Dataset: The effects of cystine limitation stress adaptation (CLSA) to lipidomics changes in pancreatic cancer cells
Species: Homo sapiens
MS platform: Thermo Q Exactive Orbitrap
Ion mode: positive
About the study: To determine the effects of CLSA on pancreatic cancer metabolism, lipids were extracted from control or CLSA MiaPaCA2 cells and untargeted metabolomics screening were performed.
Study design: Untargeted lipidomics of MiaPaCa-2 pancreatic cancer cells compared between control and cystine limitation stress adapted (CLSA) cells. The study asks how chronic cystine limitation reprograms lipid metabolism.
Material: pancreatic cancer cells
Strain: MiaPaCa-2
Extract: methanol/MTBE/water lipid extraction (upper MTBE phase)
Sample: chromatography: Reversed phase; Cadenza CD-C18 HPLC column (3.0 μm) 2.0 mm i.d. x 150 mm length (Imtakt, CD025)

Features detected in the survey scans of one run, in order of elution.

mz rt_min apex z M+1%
379.216 25.90 8.7e5 - -
402.249 25.90 8.6e5 - -
724.660 25.90 8.4e5 - -
882.729 25.90 7.9e5 - -
418.244 25.90 7.8e5 - -
394.244 25.90 3.9e5 - -
179.107 25.90 3.8e5 - -
158.154 25.90 3.5e5 - -
1272.129 25.95 2.6e6 - -
740.692 25.95 2.6e6 - -
308.207 25.95 1.0e6 - -
839.716 25.95 8.5e5 - -
419.316 25.95 8.4e5 - -
407.283 25.95 7.8e5 - -
865.768 25.95 7.7e5 - -
663.532 25.95 7.0e5 - -
244.227 25.95 3.5e5 - -
737.750 26.01 4.2e6 - -
922.805 26.01 1.6e6 - -
786.601 26.01 1.2e6 - -
227.248 26.01 1.1e6 - -
264.181 26.01 4.7e5 - -
377.272 26.01 4.7e5 - -
143.154 26.01 4.6e5 - -
494.333 26.01 4.6e5 - -
241.228 26.01 4.3e5 - -
734.568 26.01 4.2e5 - -
408.260 26.01 4.2e5 - -
393.268 26.01 4.1e5 - -
735.770 26.06 3.7e6 1 49
989.769 26.06 1.9e6 - -
721.755 26.06 1.6e6 - -
814.665 26.06 1.2e6 - -
838.749 26.06 1.1e6 1 51
786.637 26.06 7.8e5 - -
405.268 26.06 5.4e5 - -
188.228 26.06 5.4e5 - -
678.640 26.06 4.6e5 - -
433.299 26.06 4.6e5 - -
480.317 26.06 4.0e5 - -
636.655 26.06 3.7e5 - -
452.285 26.06 3.4e5 - -
817.716 26.12 3.8e6 1 66
532.349 26.12 4.8e5 - -
894.812 26.12 4.8e5 - -
386.290 26.12 4.5e5 - -
152.071 26.12 4.0e5 - -
212.212 26.12 3.9e5 - -
384.274 26.12 3.8e5 - -
157.086 26.12 3.7e5 - -
314.196 26.12 3.6e5 - -
272.186 26.12 3.3e5 - -
170.154 26.17 4.7e6 - -
880.679 26.17 1.1e6 - -
240.232 26.17 1.1e6 - -
181.170 26.17 9.9e5 - -
936.859 26.17 8.5e5 - -
465.377 26.17 5.3e5 - -
199.181 26.17 5.3e5 - -
946.844 26.17 4.4e5 1 65
364.197 26.17 4.3e5 - -
960.859 26.17 4.2e5 - -
921.832 26.17 4.2e5 - -
788.652 26.23 2.6e6 1 35
923.730 26.23 1.9e6 1 71
372.275 26.23 8.8e5 - -
742.705 26.23 7.3e5 - -
658.613 26.23 5.8e5 - -
896.827 26.23 5.3e5 - -
448.255 26.23 5.1e5 - -
146.154 26.23 4.1e5 - -
594.386 26.23 4.1e5 - -
172.170 26.23 4.0e5 - -
389.273 26.23 3.9e5 - -
935.848 26.23 3.9e5 - -
763.765 26.28 2.8e6 - -
800.688 26.28 1.3e6 - -
504.354 26.28 7.1e5 - -
940.793 26.28 5.4e5 - -
328.248 26.28 4.5e5 - -
552.338 26.28 3.9e5 - -
288.253 26.28 3.4e5 - -
227.220 26.28 3.4e5 - -
827.717 26.32 3.8e6 - -
784.718 26.32 1.1e6 1 64
1018.901 26.32 7.2e5 - -
215.128 26.32 5.1e5 - -
742.671 26.32 4.2e5 - -
920.791 26.38 5.3e6 1 60
934.806 26.38 3.9e6 1 80
700.624 26.38 1.6e6 1 43
992.885 26.38 1.5e6 - -
774.673 26.38 1.5e6 - -
490.302 26.38 5.2e5 - -
504.317 26.38 4.8e5 - -
458.312 26.38 4.5e5 - -
844.714 26.43 1.7e6 1 56
882.732 26.43 1.1e6 - -
949.864 26.43 1.1e6 - -
508.312 26.43 7.6e5 - -
672.627 26.47 5.0e6 1 55
846.694 26.47 4.8e6 1 55
893.755 26.47 1.4e6 - -
173.209 26.47 1.1e6 - -
156.138 26.51 1.9e6 - -
708.698 26.51 1.3e6 - -
277.180 26.51 9.9e5 - -
223.097 26.51 7.7e5 - -
950.875 26.54 5.3e6 1 71
882.775 26.54 4.4e6 1 56
908.828 26.54 2.9e6 1 70
922.844 26.54 2.6e6 1 52
838.749 26.54 7.6e5 - -
938.869 26.54 5.7e5 - -
868.759 26.59 6.0e6 1 56
896.789 26.59 5.9e6 1 58
367.336 26.59 2.2e6 1 29
942.754 26.59 2.1e6 - -
852.645 26.59 1.7e6 - -
764.677 26.59 1.6e6 - -
948.859 26.59 1.5e6 - -
993.888 26.59 8.1e5 - -
434.312 26.59 5.3e5 - -
924.859 26.63 5.9e6 1 66
840.765 26.63 5.6e6 1 65
882.813 26.63 2.8e6 - -
896.828 26.63 2.1e6 - -
790.692 26.63 1.5e6 1 69
864.765 26.63 1.3e6 1 54
848.770 26.63 1.3e6 1 55
934.844 26.63 1.1e6 - -
969.774 26.63 8.2e5 - -
907.814 26.63 7.4e5 - -
906.812 26.63 7.1e5 - -
881.796 26.63 6.9e5 - -
272.149 26.63 5.4e5 - -
447.315 26.63 4.8e5 - -
213.204 26.63 4.2e5 - -
814.694 26.63 4.1e5 - -
348.275 26.63 3.7e5 - -
272.186 26.63 3.6e5 - -
155.107 26.63 3.3e5 - -
722.666 26.69 5.8e6 1 50
886.725 26.69 2.0e6 - -
806.760 26.69 1.7e6 1 82
764.746 26.69 1.0e6 - -
974.873 26.69 8.1e5 1 56
182.190 26.69 7.7e5 - -
304.248 26.69 6.8e5 - -
360.275 26.69 5.2e5 - -
480.317 26.69 5.1e5 - -
154.142 26.69 5.0e5 - -
230.175 26.69 4.9e5 - -
786.600 26.69 4.8e5 - -
796.741 26.69 4.8e5 - -
405.268 26.69 4.5e5 - -
452.286 26.69 4.4e5 - -
196.206 26.69 4.4e5 - -
832.738 26.69 4.0e5 - -
202.180 26.69 3.9e5 - -
235.238 26.69 3.8e5 - -
141.091 26.69 3.4e5 - -
532.348 26.69 3.3e5 - -
654.639 26.74 4.6e6 - -
184.170 26.74 4.2e6 - -
680.655 26.74 1.9e6 1 38
892.796 26.74 1.6e6 1 83
348.238 26.74 1.6e6 - -
884.744 26.74 1.3e6 - -
180.138 26.74 1.2e6 - -
748.682 26.74 9.7e5 - -
492.405 26.74 9.5e5 - -
227.248 26.74 9.4e5 - -
450.306 26.74 7.9e5 - -
416.265 26.74 6.8e5 - -
322.222 26.74 6.5e5 - -
143.154 26.74 5.8e5 - -
402.249 26.74 5.5e5 - -
185.201 26.74 5.4e5 - -
244.154 26.74 5.3e5 - -
226.228 26.74 4.9e5 - -
388.233 26.74 4.8e5 - -
241.227 26.74 4.7e5 - -
380.265 26.74 4.6e5 - -
394.244 26.74 4.3e5 - -
375.257 26.74 4.3e5 - -
198.185 26.80 4.6e6 1 17
696.650 26.80 4.1e6 1 55
652.660 26.80 3.1e6 1 48
780.746 26.80 1.7e6 - -
364.233 26.80 1.5e6 - -
976.890 26.80 1.4e6 1 60
464.374 26.80 1.4e6 - -
142.123 26.80 1.2e6 - -
686.644 26.80 1.1e6 1 44
156.175 26.80 1.1e6 - -
334.222 26.80 1.1e6 - -
304.212 26.80 1.1e6 - -
223.217 26.80 8.9e5 - -
199.217 26.80 7.3e5 - -
738.698 26.80 7.0e5 - -
308.207 26.80 6.9e5 - -
336.238 26.80 6.8e5 - -
518.333 26.80 6.1e5 - -
422.326 26.80 5.5e5 - -
241.264 26.80 5.3e5 - -
156.158 26.80 5.3e5 - -
240.243 26.80 4.3e5 - -
858.730 26.85 5.3e6 1 55
765.781 26.85 3.9e6 1 55
950.875 26.85 3.7e6 1 74
892.738 26.85 3.6e6 1 70
1002.848 26.85 2.8e6 1 63
866.721 26.85 2.4e6 1 77
867.784 26.85 2.3e6 - -
976.833 26.85 1.8e6 1 64
226.217 26.85 1.7e6 - -
950.825 26.85 1.7e6 - -
909.830 26.85 1.2e6 - -
880.795 26.85 8.6e5 - -
418.244 26.85 7.1e5 - -
1002.903 26.85 7.0e5 - -
935.846 26.85 5.5e5 - -
406.244 26.85 5.5e5 - -
348.202 26.85 5.5e5 - -
403.289 26.85 4.5e5 - -
358.222 26.85 4.4e5 - -
370.259 26.85 4.3e5 - -
1388.960 26.89 5.8e6 1 67
918.755 26.89 5.0e6 1 78
840.765 26.89 2.8e6 1 47
924.858 26.89 2.8e6 - -
844.678 26.89 2.7e6 - -
723.734 26.89 1.3e6 - -
234.134 26.89 1.1e6 - -
920.826 26.89 8.9e5 - -
962.875 26.89 8.7e5 1 51
712.682 26.89 8.6e5 - -
1014.848 26.89 7.9e5 - -
338.342 26.89 7.6e5 - -
154.159 26.89 6.5e5 - -
188.128 26.89 6.3e5 - -
430.280 26.89 5.9e5 - -
374.217 26.89 5.7e5 - -
964.891 26.89 5.5e5 1 80
330.264 26.89 5.0e5 - -
566.354 26.89 4.2e5 - -
628.624 26.95 3.6e6 - -
926.757 26.95 3.4e6 - -
768.723 26.95 1.7e6 - -
910.843 26.95 1.3e6 - -
934.796 26.95 1.1e6 - -
979.907 26.95 9.0e5 - -
770.736 26.95 7.9e5 - -
522.328 26.95 7.8e5 - -
918.808 26.95 5.3e5 1 61
986.817 26.95 5.2e5 - -
192.175 26.95 4.5e5 - -
152.107 26.95 4.0e5 - -
408.259 26.95 3.9e5 - -
448.255 26.95 3.6e5 - -
832.715 27.00 5.9e6 1 48
212.201 27.00 2.7e6 - -
183.186 27.00 1.2e6 - -
436.291 27.00 8.8e5 - -
778.693 27.00 7.7e5 - -
684.628 27.00 7.3e5 - -
164.144 27.00 6.6e5 - -
464.286 27.00 5.9e5 - -
465.377 27.00 5.1e5 - -
378.300 27.00 5.1e5 - -
968.770 27.04 4.7e6 1 64
169.170 27.04 1.4e6 - -
911.789 27.04 1.3e6 - -
884.770 27.08 1.2e6 - -
668.656 27.08 9.9e5 - -
195.186 27.08 8.7e5 - -
146.154 27.08 3.3e5 - -
816.708 27.12 2.6e6 1 79
936.822 27.12 2.0e6 - -
378.249 27.12 1.5e6 - -
978.903 27.12 1.5e6 - -
942.808 27.12 1.5e6 - -
492.317 27.12 1.2e6 1 24
420.296 27.12 1.1e6 - -
288.181 27.12 7.9e5 - -
227.212 27.12 4.4e5 - -
996.802 27.18 4.1e6 1 75
894.810 27.18 1.5e6 1 70
1080.895 27.18 1.4e6 - -
450.358 27.18 1.0e6 - -
932.770 27.18 9.5e5 - -
196.170 27.18 8.6e5 - -
938.838 27.23 5.8e6 - -
1054.880 27.23 5.0e6 1 58
855.748 27.23 3.8e6 - -
849.774 27.23 3.4e6 - -
1012.831 27.23 1.7e6 1 74
830.723 27.23 1.3e6 - -
478.389 27.23 9.7e5 - -
822.755 27.27 5.6e6 1 53
808.739 27.27 5.3e6 1 77
1390.975 27.27 5.2e6 1 86
1028.863 27.27 3.6e6 1 68
868.795 27.27 1.6e6 - -
952.887 27.27 1.5e6 - -
194.154 27.27 1.5e6 - -
1040.864 27.27 9.8e5 1 70
184.206 27.27 9.5e5 - -
452.249 27.27 4.0e5 - -
740.676 27.36 4.9e6 - -
990.848 27.36 4.6e6 - -
962.817 27.36 3.9e6 1 91
976.833 27.36 3.6e6 1 79
824.770 27.36 3.3e6 1 58
750.698 27.36 2.7e6 - -
882.755 27.36 2.3e6 - -
278.160 27.36 1.1e6 - -
329.005 27.36 1.0e6 - -
936.801 27.40 5.8e6 1 57
724.682 27.40 5.3e6 - -
886.786 27.40 3.9e6 - -
951.820 27.40 2.6e6 - -
1002.848 27.40 2.0e6 - -
856.740 27.40 1.9e6 1 79
766.728 27.40 1.1e6 - -
145.178 27.40 1.1e6 - -
168.138 27.40 1.1e6 - -
178.159 27.40 8.3e5 - -
408.223 27.40 8.3e5 - -
508.312 27.40 4.1e5 - -
1056.897 27.44 3.7e6 1 78
988.832 27.44 2.9e6 1 56
1016.863 27.44 2.2e6 1 87
1014.847 27.44 1.5e6 - -
1042.879 27.44 9.4e5 - -
450.270 27.44 9.4e5 - -
724.716 27.44 8.0e5 - -
436.291 27.44 4.9e5 - -
292.176 27.44 3.6e5 - -
891.821 27.49 4.9e6 - -
991.852 27.49 3.0e6 - -
383.331 27.49 2.8e6 - -
209.201 27.49 1.8e6 - -
350.254 27.49 1.0e6 - -
1024.833 27.49 8.7e5 - -
332.243 27.49 5.2e5 - -
294.206 27.53 5.3e6 - -
698.666 27.53 3.4e6 - -
836.771 27.53 1.9e6 - -
166.123 27.53 1.8e6 - -
362.254 27.53 1.6e6 - -
374.254 27.53 1.5e6 - -
181.170 27.53 1.3e6 - -
492.318 27.53 1.2e6 - -
141.139 27.53 1.0e6 - -
998.817 27.56 4.3e6 1 70
1018.879 27.56 4.3e6 1 75
934.785 27.56 4.3e6 1 70
155.154 27.56 4.0e6 - -
448.291 27.56 1.8e6 - -
1083.915 27.56 9.2e5 - -
164.143 27.56 3.4e5 - -
927.820 27.60 4.2e6 - -
754.693 27.60 1.6e6 - -
960.803 27.60 1.4e6 1 31
369.352 27.60 1.4e6 - -
838.785 27.60 9.5e5 - -
1058.908 27.63 1.9e6 - -
192.138 27.63 1.7e6 - -
363.253 27.66 2.2e6 - -
1000.832 27.71 2.7e6 1 100
244.191 27.71 1.6e6 - -
936.802 27.78 5.6e6 - -
824.771 27.84 4.7e6 - -
811.756 27.84 3.5e6 - -
197.201 27.84 1.8e6 - -
931.801 27.87 1.9e6 - -
1020.894 27.92 5.0e6 1 65
938.817 27.92 4.5e6 - -
149.023 27.92 7.0e5 - -
142.123 27.92 5.8e5 - -
204.123 27.97 8.2e5 - -
932.808 28.01 4.3e6 - -
959.829 28.01 2.5e6 - -
906.793 28.01 2.0e6 - -
939.819 28.05 4.6e6 - -
664.602 28.12 4.8e6 - -
856.775 28.17 2.5e6 - -
978.847 28.26 6.0e6 1 82
997.898 28.26 5.0e6 1 98
996.895 28.26 4.9e6 - -
968.862 28.26 4.7e6 1 78
198.185 28.26 3.5e6 - -
1008.895 28.26 2.6e6 - -
934.823 28.30 4.6e6 - -
960.839 28.30 4.5e6 - -
983.883 28.30 2.6e6 - -
833.780 28.30 1.9e6 - -
378.212 28.30 8.1e5 - -
